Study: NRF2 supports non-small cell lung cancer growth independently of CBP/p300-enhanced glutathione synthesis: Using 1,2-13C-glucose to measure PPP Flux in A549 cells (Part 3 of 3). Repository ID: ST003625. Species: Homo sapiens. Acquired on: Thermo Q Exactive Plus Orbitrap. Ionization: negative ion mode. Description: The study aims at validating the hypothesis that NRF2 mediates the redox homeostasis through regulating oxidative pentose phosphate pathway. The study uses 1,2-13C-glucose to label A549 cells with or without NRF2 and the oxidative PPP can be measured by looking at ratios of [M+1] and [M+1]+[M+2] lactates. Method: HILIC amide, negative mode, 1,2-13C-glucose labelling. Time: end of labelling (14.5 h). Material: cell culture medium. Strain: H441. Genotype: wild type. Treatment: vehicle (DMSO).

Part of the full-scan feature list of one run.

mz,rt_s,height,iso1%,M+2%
172.965,437,9.7e4,-,-
169.876,438,8.1e4,-,-
330.947,438,8.0e4,-,-
383.317,438,9.8e4,-,-
116.933,439,4.3e5,-,-
142.019,439,2.8e5,-,-
155.063,439,1.2e5,-,-
172.949,439,9.3e4,-,-
173.030,439,8.6e4,-,-
268.094,439,7.9e4,-,-
155.008,439,1.2e5,-,-
125.899,440,1.9e5,-,-
76.969,440,1.3e5,-,-
154.996,440,1.2e5,-,-
116.933,441,4.1e5,-,-
142.019,441,2.7e5,-,-
155.946,442,2.1e5,-,-
217.011,442,1.2e5,-,-
134.046,442,8.9e5,-,-
76.969,442,1.5e5,-,-
68.013,442,1.3e5,-,-
155.063,442,1.2e5,-,-
173.030,442,8.4e4,-,-
125.899,443,1.5e5,-,-
172.883,443,9.2e4,-,-
116.933,444,4.1e5,-,-
99.924,444,1.5e5,-,-
116.923,444,1.2e5,-,-
172.949,444,9.5e4,-,-
217.011,445,1.5e5,-,-
137.026,445,1.1e5,-,-
76.968,445,1.3e5,-,-
154.938,445,1.2e5,-,-
125.899,446,1.6e5,-,-
137.939,446,7.2e5,-,-
76.969,447,1.5e5,-,-
155.063,447,1.2e5,-,-
125.899,447,2.0e5,-,-
116.968,447,1.2e5,-,-
173.030,447,8.7e4,-,-
116.933,448,4.3e5,-,-
125.899,448,1.8e5,-,-
99.924,449,1.5e5,-,-
76.969,449,1.2e5,-,-
383.066,449,8.8e4,-,-
116.886,450,1.3e5,-,-
172.884,450,9.1e4,-,-
125.899,450,1.8e5,-,-
169.876,450,8.9e4,-,-
116.933,452,4.0e5,-,-
316.927,452,8.5e4,-,-
61.972,452,2.2e5,-,-
125.899,452,1.6e5,-,-
154.939,452,1.2e5,-,-
116.923,452,1.2e5,-,-
172.949,453,9.1e4,-,-
76.969,453,1.4e5,-,-
116.968,453,1.3e5,-,-
155.062,453,1.2e5,-,-
173.031,453,9.2e4,-,-
116.933,454,3.9e5,-,-
116.924,454,1.0e5,-,-
116.933,455,4.1e5,-,-
116.886,455,1.3e5,-,-
172.884,455,8.6e4,-,-
125.899,456,2.0e5,-,-
116.933,457,4.4e5,-,-
116.968,457,1.2e5,-,-
60.019,457,2.2e5,-,-
60.031,457,1.5e5,-,-
155.063,457,1.3e5,-,-
173.031,457,8.6e4,-,-
134.046,458,9.0e5,-,-
125.899,458,1.6e5,-,-
155.008,458,1.4e5,-,-
383.066,458,9.3e4,-,-
116.923,458,1.2e5,-,-
137.939,459,7.4e5,-,-
169.876,459,9.0e4,-,-
116.933,459,4.4e5,-,-
142.019,459,2.8e5,-,-
137.026,459,1.1e5,-,-
110.035,459,8.0e4,-,-
172.884,460,8.6e4,-,-
125.899,460,1.9e5,-,-
116.923,460,1.2e5,-,-
99.924,460,1.8e5,-,-
116.969,461,1.2e5,-,-
172.965,461,1.0e5,-,-
68.013,461,9.9e4,-,-
175.953,461,8.5e4,-,-
61.971,461,2.4e5,-,-
62.002,461,1.4e5,-,-
154.938,461,1.4e5,-,-
116.886,461,1.4e5,-,-
125.899,462,1.6e5,-,-
125.899,463,1.6e5,-,-
116.968,463,1.4e5,-,-
116.933,464,4.0e5,-,-
116.923,464,1.3e5,-,-
